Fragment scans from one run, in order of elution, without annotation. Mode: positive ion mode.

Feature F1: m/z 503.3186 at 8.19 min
503.3175 100
284.2691 4
283.2604 21

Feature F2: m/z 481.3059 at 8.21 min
481.3023 100
479.3253 9
283.2618 13
228.2294 6
184.9766 6

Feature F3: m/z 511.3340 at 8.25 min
511.3339 100
284.2652 5
283.2617 13
257.2646 8
256.2613 22
103.0735 9

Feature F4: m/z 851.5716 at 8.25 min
851.5726 100
807.9992 1
283.2637 1
133.0836 1

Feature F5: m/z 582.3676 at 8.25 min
582.3666 100
558.0130 5
83.0857 5

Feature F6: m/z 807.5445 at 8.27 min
807.5452 100
284.2670 1

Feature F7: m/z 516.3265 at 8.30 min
516.3262 100
513.8208 3
310.2772 6
309.2772 11

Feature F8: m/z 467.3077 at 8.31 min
467.3075 100
309.2759 6

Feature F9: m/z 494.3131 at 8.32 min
494.3115 100
310.2841 6
309.2789 12
95.0853 5

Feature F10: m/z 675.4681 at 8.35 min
675.4655 100
198.8585 1

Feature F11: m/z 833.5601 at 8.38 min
833.5613 100
310.2811 1

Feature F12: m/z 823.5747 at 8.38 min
823.5775 100
310.2854 1
309.2785 14
133.0810 2

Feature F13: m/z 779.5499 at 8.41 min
779.5502 100
309.2781 8
89.0603 1

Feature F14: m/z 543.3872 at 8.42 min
543.3861 100
541.5407 6
540.5358 14
357.0734 5
312.2928 4
311.3002 8
284.2965 7
283.2623 5
256.2589 13

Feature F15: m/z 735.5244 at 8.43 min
735.5233 100
309.2792 2

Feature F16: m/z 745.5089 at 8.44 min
745.5084 100

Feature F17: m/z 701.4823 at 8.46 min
701.4821 100

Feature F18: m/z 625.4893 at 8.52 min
623.0316 29
622.0289 100
558.0154 4
540.0056 12
477.9899 6

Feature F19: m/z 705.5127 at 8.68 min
705.5112 100
133.0845 3

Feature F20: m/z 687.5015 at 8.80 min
687.5031 100

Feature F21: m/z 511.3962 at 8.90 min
511.3963 100
284.8153 2
284.2609 3
283.2653 7
257.2611 2
256.2628 11
228.2293 3
111.0805 2

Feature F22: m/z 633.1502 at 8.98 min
633.1498 100
373.0973 2
357.0678 8
356.0674 3
355.0692 4
287.0089 2
283.0482 2
281.0495 2
268.9925 2
223.0602 2

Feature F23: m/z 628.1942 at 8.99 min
371.1018 22
357.0679 30
356.0706 47
355.0688 100
341.0153 19
299.0612 35
285.0063 34
281.0490 35
266.9974 27
223.0620 66

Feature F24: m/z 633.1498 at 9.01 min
633.1538 100
631.4716 8
357.0661 6
356.0646 10
355.0645 5
287.0073 9

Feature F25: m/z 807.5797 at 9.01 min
807.5798 100
140.0661 2
80.9458 2

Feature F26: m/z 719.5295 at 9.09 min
719.5284 100
284.8185 2

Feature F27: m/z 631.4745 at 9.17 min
631.4752 100
628.3888 3
355.0681 4
223.0636 3

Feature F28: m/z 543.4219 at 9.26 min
543.4211 100
541.5352 8
540.5342 21
311.2948 8
284.2914 13
284.2612 6
283.2592 9
256.2628 13
184.8868 5

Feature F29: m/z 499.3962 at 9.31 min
499.3976 100
284.8101 6
184.8860 11

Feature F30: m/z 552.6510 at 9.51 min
550.6290 100
298.3456 5
296.2574 7
282.2770 7
281.2961 6
227.2003 9
162.9042 8
80.9475 9

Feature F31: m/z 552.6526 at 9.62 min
550.6271 100
296.2583 11
295.2720 5
284.8118 5
282.2821 8
242.8460 5
190.8976 6
184.8853 9
107.9638 5

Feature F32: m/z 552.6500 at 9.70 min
550.6302 100
298.3488 6
184.8846 11
162.9027 4
158.9606 5

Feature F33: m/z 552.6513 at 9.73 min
550.6276 100
313.2746 6
298.3430 10
296.2551 7
282.2736 12
242.8496 5
184.8859 7

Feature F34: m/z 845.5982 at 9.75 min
845.5978 100
342.7732 1
284.8147 1
228.2005 1
227.2001 1
80.9441 1

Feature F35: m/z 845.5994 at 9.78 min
845.6012 100
808.0075 6
342.7650 5
284.8144 12
173.0744 7

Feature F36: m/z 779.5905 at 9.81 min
342.7751 13
340.7798 7
284.8127 15
228.2014 21
227.1973 100
208.8887 5
190.8984 8
184.8909 6
140.0646 8

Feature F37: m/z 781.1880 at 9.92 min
781.1870 100
431.0916 3
400.7347 3
357.0602 2
356.0704 3
355.0673 7
352.7975 3
287.0110 3
284.8125 4
281.0474 3

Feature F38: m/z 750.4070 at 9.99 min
713.3896 5
712.3842 24
711.3802 61
710.3845 50
709.3814 100

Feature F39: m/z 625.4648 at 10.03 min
623.0326 22
622.0288 100
540.0046 11

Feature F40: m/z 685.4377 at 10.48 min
685.4363 100
284.8163 6
216.9219 6
190.8999 8

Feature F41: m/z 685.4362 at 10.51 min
685.4340 100
344.7672 3
284.8111 3
196.8649 3
173.0811 3
140.0665 4
80.9475 5

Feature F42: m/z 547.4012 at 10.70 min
545.4041 14
545.3666 9
544.3895 6
323.1441 10
307.1414 6
306.1402 22
305.1363 100
193.0112 74
82.9430 4
80.9463 8

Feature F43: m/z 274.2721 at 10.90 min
274.2729 100
256.2625 15
254.2486 9
217.1025 5
102.0932 5
88.0738 8
80.9456 8

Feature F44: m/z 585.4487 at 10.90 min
585.4484 100
583.4348 4
582.2782 4
529.3857 7
217.0762 4
216.9195 5
206.8938 4
162.9959 4
107.9643 6
80.9458 6

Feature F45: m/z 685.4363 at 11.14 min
685.4358 100

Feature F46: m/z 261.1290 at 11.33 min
261.1288 100
259.1164 4
189.0900 5
123.0425 4
90.9765 3

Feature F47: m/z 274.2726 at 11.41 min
274.2727 100
256.2607 17
254.2469 7
230.2437 6
230.1414 9
147.0019 5
106.0853 11
88.0747 10
80.9490 5

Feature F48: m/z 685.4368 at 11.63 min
685.4360 100
254.9828 1
226.9493 3
216.9212 2
158.9636 3

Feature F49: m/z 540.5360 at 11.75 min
540.5334 33
311.2929 17
300.3095 9
299.3048 28
284.2940 16
283.2776 21
282.2776 100
281.2941 19
256.2620 26
132.9850 7

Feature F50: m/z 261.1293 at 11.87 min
261.1289 100
179.1055 4
147.0821 4

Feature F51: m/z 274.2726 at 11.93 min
274.2735 100
257.2623 7
256.2602 21
254.2435 13
230.1396 9
149.0658 6
135.9263 6
133.9263 8
106.0838 6
80.9478 9

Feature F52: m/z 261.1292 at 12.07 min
261.1292 100
259.1136 2
245.1513 1
204.0973 1
189.0892 1
164.1038 3
161.0923 2
133.0972 1
107.0471 2

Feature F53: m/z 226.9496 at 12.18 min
189.1120 18
184.2019 5
172.0853 18
149.0804 7
148.0846 100
131.0590 14
124.0857 43
107.0585 19
90.9761 13
66.0341 7

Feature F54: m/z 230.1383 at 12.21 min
230.1383 100
189.1124 13
172.0843 17
149.0798 22
148.0853 57
128.9617 7
125.0907 7
124.0852 63
107.0588 28
82.0631 4

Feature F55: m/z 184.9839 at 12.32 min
141.9567 15
128.9611 10
128.9367 13
126.9658 36
118.9408 18
116.9705 33
113.9621 34
100.9305 15
97.9670 100
72.9360 11

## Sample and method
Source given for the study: Marine Sediment
Instrument: impact
Method: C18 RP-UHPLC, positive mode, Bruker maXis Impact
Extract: 50% methanol
Material: marine reef sediment
Project: SEED Sediment Samples Dec 2018
Accession: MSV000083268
